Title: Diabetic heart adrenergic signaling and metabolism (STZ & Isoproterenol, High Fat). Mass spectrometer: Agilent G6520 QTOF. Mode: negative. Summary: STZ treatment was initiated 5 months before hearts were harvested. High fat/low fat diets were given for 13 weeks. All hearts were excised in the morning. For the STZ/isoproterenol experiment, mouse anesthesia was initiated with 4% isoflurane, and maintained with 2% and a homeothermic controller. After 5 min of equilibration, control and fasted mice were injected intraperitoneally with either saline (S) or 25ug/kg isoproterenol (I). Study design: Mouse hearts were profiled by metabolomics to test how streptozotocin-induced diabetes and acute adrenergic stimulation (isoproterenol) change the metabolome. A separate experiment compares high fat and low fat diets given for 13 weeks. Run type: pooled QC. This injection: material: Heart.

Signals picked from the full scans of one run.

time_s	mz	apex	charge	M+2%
845	183.991	5.4e4	1	10
845	168.018	2.8e4	1	-
845	390.976	1.7e4	1	-
845	406.950	1.5e4	1	23
858	236.849	6.3e3	-	-
859	220.875	6.8e3	-	-
863	428.009	6.2e3	1	-
866	540.033	3.3e4	1	5
866	577.988	7.0e3	1	15
896	138.933	5.5e3	-	-
904	239.022	6.3e3	1	-
925	445.034	1.7e4	1	4
940	168.033	5.8e3	-	-
940	328.043	5.8e3	-	-
941	344.016	7.1e3	1	-
943	306.062	7.0e4	1	7
976	140.003	1.1e4	-	-
1089	232.913	1.9e4	-	-
1095	425.063	9.6e3	1	13
1105	286.898	6.5e3	-	-
1106	318.062	2.0e4	1	-
1108	329.016	1.2e4	1	-
1115	224.011	4.6e4	1	6
1115	123.999	1.6e4	1	7
1121	343.990	8.0e3	1	-
1121	188.046	6.6e3	-	-
1125	613.116	6.4e3	1	10
1127	174.031	7.0e4	1	2
1128	130.043	1.5e4	1	-
1130	606.050	3.1e4	1	6
1134	399.082	3.1e4	1	9
1134	147.021	2.3e4	1	-
1134	129.011	7.8e3	-	-
1137	117.011	6.9e3	-	-
1138	187.087	7.4e3	1	-
1138	289.021	6.6e3	-	-
1140	349.006	5.1e3	1	-
1141	133.006	2.0e5	1	-
1141	71.009	1.6e4	1	-
1141	135.020	1.5e4	1	89
1141	308.978	6.8e3	1	15
1142	275.008	8.9e4	1	3
1142	114.996	7.6e4	1	-
1142	274.012	2.1e4	-	-
1142	279.021	1.1e4	1	-
1144	236.976	1.2e4	1	-
1144	119.021	7.4e3	-	-
1146	314.951	7.6e3	-	-
1153	560.058	3.8e4	1	6
1158	229.000	8.9e4	1	-
1158	96.963	2.1e4	-	-
1158	459.012	2.0e4	1	-
1158	138.971	1.4e4	1	-
1158	384.950	1.0e4	1	-
1158	270.954	7.7e3	1	-
1158	306.975	5.8e3	-	-
1160	401.008	2.3e4	1	-
1161	212.952	5.5e3	-	-
1161	192.978	5.4e3	-	-
1162	170.997	9.5e4	1	-
1162	343.005	1.6e4	-	-
1162	248.971	6.7e3	-	-
1163	326.947	1.8e4	1	11
1164	784.122	3.9e4	1	10
1166	265.030	1.6e4	-	-
1166	289.020	9.8e3	1	-
1168	357.074	2.7e4	1	8
1168	259.010	6.4e4	1	3
1168	210.990	7.3e3	1	-
1168	489.024	5.6e3	1	-
1171	382.085	6.8e4	1	3
1174	309.088	9.1e3	1	9
1177	322.030	6.5e3	-	-
1178	709.087	6.9e3	1	22
1180	323.015	3.8e4	1	4
1180	305.054	1.4e4	2	-
1180	306.062	1.2e4	1	-
1180	304.047	6.7e3	-	-
1181	611.123	1.8e5	1	13
1181	633.103	2.2e4	1	16
1182	649.077	9.0e3	1	22
1184	288.935	9.3e3	1	12
1188	154.939	5.9e3	-	-
1189	172.948	9.3e3	-	-
1189	286.899	5.4e3	-	-
1190	232.913	1.6e4	-	-
1198	403.998	1.0e4	1	-
1198	134.039	8.0e3	-	-
1199	383.996	8.3e3	1	11
1200	501.991	1.8e4	1	-
1200	210.990	5.1e3	1	-
1201	346.042	5.7e5	1	2
1201	361.059	2.3e4	-	-
1201	368.022	2.3e4	-	-
1201	715.075	1.4e4	1	11
1202	693.094	7.2e4	1	7
1202	424.016	1.9e4	1	-
1202	406.001	9.9e3	1	9
1202	708.112	5.9e3	1	8
1202	731.049	5.0e3	1	13
1204	291.070	5.4e3	1	-
1205	558.043	1.7e4	1	-
1205	503.980	8.0e3	1	-
1206	444.015	4.6e4	1	-
1206	465.996	1.4e4	1	-
1206	563.967	5.7e3	-	-
1209	112.930	4.2e4	-	-
1214	176.927	1.1e4	-	-
1216	216.917	1.6e4	-	-
1216	314.873	8.8e3	-	-
1217	198.908	9.7e3	-	-
1217	334.864	6.2e3	-	-
1224	236.891	1.6e4	-	-
1224	254.901	8.7e3	-	-
1226	296.858	7.1e3	-	-
1229	174.937	1.3e4	-	-
1248	294.868	6.8e3	-	-
1249	291.070	8.4e3	-	-
1249	252.911	5.5e3	-	-
1250	234.902	1.5e4	-	-
1251	312.877	9.3e3	1	-
1253	343.980	7.5e3	1	-
1261	306.063	4.9e3	-	-
1271	286.899	7.2e3	1	-
1275	232.913	2.2e4	-	-
1282	362.035	6.0e4	1	3
1282	194.896	2.1e4	-	-
1282	272.870	1.2e4	1	17
1282	384.016	5.6e3	-	-
1284	710.072	9.9e3	1	9
1289	718.046	5.9e3	-	-
1289	503.976	5.6e3	-	-
1289	733.018	5.6e3	1	-
1291	406.986	1.3e4	1	7
1291	1043.099	8.2e3	1	13
1291	580.951	5.7e3	1	21
1292	347.025	6.5e5	1	-
1292	695.062	9.2e4	1	7
1292	369.006	4.1e4	1	3
1292	502.975	2.4e4	-	-
1292	717.043	2.0e4	-	-
1292	1065.080	5.3e3	1	19
1293	425.000	2.4e4	1	-
1293	210.990	6.3e3	-	-
1293	291.070	6.0e3	-	-
1294	562.940	5.6e3	-	-
1295	135.023	8.3e3	-	-
1296	384.979	1.4e4	1	-
1297	404.982	6.6e3	1	-
1301	446.948	2.2e4	1	8
1301	447.948	5.2e3	1	-
1303	134.886	1.5e4	-	-
1303	176.885	1.2e4	-	-
1303	116.922	7.6e3	-	-
1303	136.883	5.6e3	-	-
1303	350.846	5.6e3	1	24
1304	194.895	5.1e4	-	-
1304	272.870	2.6e4	-	-
1304	195.895	8.5e3	-	-
1305	273.870	6.5e3	-	-
1312	289.054	7.2e4	1	-
1312	271.044	6.0e4	1	3
1313	405.056	7.9e3	1	-
1313	155.037	5.3e3	1	-
1313	588.122	5.0e3	1	-
1314	662.133	1.9e4	1	16
1314	336.003	5.7e3	-	-
1315	298.056	1.6e5	1	2
1315	358.020	1.2e4	1	7
1315	320.037	7.2e3	1	-
1315	597.123	7.0e3	1	-
1315	330.560	5.6e3	2	-
1316	435.995	5.0e3	1	16
1324	286.898	5.9e3	1	-
1325	224.996	5.5e3	-	-
1329	232.913	1.9e4	-	-
1334	205.024	9.4e3	1	-
1337	742.040	5.5e3	1	11
1340	293.983	8.8e3	-	-
1340	373.956	8.5e3	-	-
1340	129.011	7.6e3	-	-
1341	111.002	4.3e4	-	-
1341	197.029	1.7e4	-	-
1342	191.009	2.0e5	1	2
1342	294.980	3.4e4	1	7
1343	172.996	5.5e3	-	-
1344	450.930	7.0e3	1	17
1345	372.955	4.3e4	-	-
1347	371.958	1.1e4	-	-
1433	343.980	1.1e4	-	-
1434	447.986	1.1e4	1	-
1435	426.005	9.7e4	1	3
1440	338.974	8.5e3	1	-
1466	292.878	5.6e3	-	-
1469	134.039	6.1e3	-	-
1470	462.048	1.1e5	1	4
1470	484.029	1.5e4	1	6
1470	260.501	8.9e3	2	-
1470	208.524	7.4e3	2	-
1470	522.011	6.5e3	1	9
1471	230.519	3.5e4	2	-
1471	308.493	1.6e4	2	-
1540	154.938	1.2e4	-	-
1558	172.948	1.5e4	-	-
1562	426.005	1.7e4	1	4
1570	336.884	5.6e3	1	-
1572	258.909	7.3e3	-	-
1595	286.899	7.4e3	-	-
1597	232.913	2.6e4	-	-
1597	208.924	5.1e3	-	-
1611	289.044	6.5e3	1	-
1612	211.069	3.1e4	1	5
1612	93.029	2.1e4	1	-
1612	271.089	9.8e3	1	7
1612	325.019	8.0e3	1	50
1613	59.010	9.3e3	-	-
1614	635.295	7.3e3	1	-
1615	248.961	5.7e3	-	-
1618	565.252	6.8e3	1	14
1620	591.268	7.2e3	1	-
1624	285.085	1.2e4	-	-
1626	637.306	1.3e4	1	16
1629	567.265	5.4e3	1	-
1634	265.135	1.2e4	1	5
1634	593.281	9.0e3	1	14
1634	519.090	7.1e3	-	-
1635	617.282	7.0e3	1	-
1637	465.112	8.9e3	1	23
1638	643.295	1.1e4	1	-
1641	619.296	2.7e4	1	14
1641	421.209	1.5e4	1	9
1642	279.220	1.5e4	1	-
1643	293.165	5.1e3	1	-
1645	325.169	5.7e3	1	-
1646	405.139	5.7e4	1	12
1647	441.115	6.5e4	1	45
1649	255.221	2.3e4	1	2
1651	281.235	1.1e4	1	-
1658	595.296	6.4e3	1	-
1664	621.311	3.5e4	1	12
1668	283.251	1.1e4	1	-
1670	515.132	6.0e3	1	58
1672	762.480	1.0e4	1	-
1674	859.503	1.1e4	-	-
1682	860.507	5.5e3	-	-
1685	883.502	5.6e3	-	-
1689	788.495	1.3e4	-	-
1691	748.493	3.0e4	-	-
1693	789.498	6.7e3	-	-
1695	747.490	7.0e4	-	-
1699	894.558	1.1e4	-	-
1699	749.495	9.0e3	-	-
1703	331.253	5.0e3	-	-
1704	892.575	5.5e3	-	-
1706	599.209	1.4e4	-	-
1708	635.185	3.9e4	1	55
1708	923.473	1.2e4	-	-
1709	600.211	6.5e3	1	17
1713	924.476	6.2e3	-	-
1716	895.559	6.5e3	-	-
1720	872.519	6.7e3	1	-
1722	871.531	1.2e4	-	-
1736	794.524	7.6e3	-	-
1739	790.490	4.9e3	-	-
1762	909.519	8.3e4	1	-
1774	773.505	3.8e4	1	13
1791	885.520	3.1e5	-	-
1794	912.535	5.8e3	1	-
1795	886.523	1.6e5	1	7
1797	793.280	5.9e3	1	37
1809	738.480	5.3e3	-	-
1828	746.486	5.2e4	-	-
1831	836.506	1.1e4	1	-
1834	834.499	6.4e4	1	-
1841	764.496	1.2e4	1	-
1853	714.481	7.4e3	1	14
1857	772.500	3.2e4	-	-
1867	740.496	7.7e3	-	-
1879	776.497	7.5e3	1	-
1888	722.485	1.4e4	1	-
1888	868.566	7.7e3	-	-
1903	870.555	1.5e4	-	-
1908	748.500	1.9e4	1	24
1910	861.519	2.4e4	-	-
1914	862.522	1.3e4	1	-
1936	821.542	5.9e3	-	-
1942	844.562	1.3e4	1	-
1943	822.534	5.7e3	1	-
1945	820.539	1.2e4	-	-
1946	725.489	5.5e3	-	-
1947	846.556	2.4e4	-	-
1950	847.558	1.2e4	-	-
1953	760.501	5.5e3	1	-
1986	888.537	8.1e3	-	-
1989	775.520	7.5e3	-	-
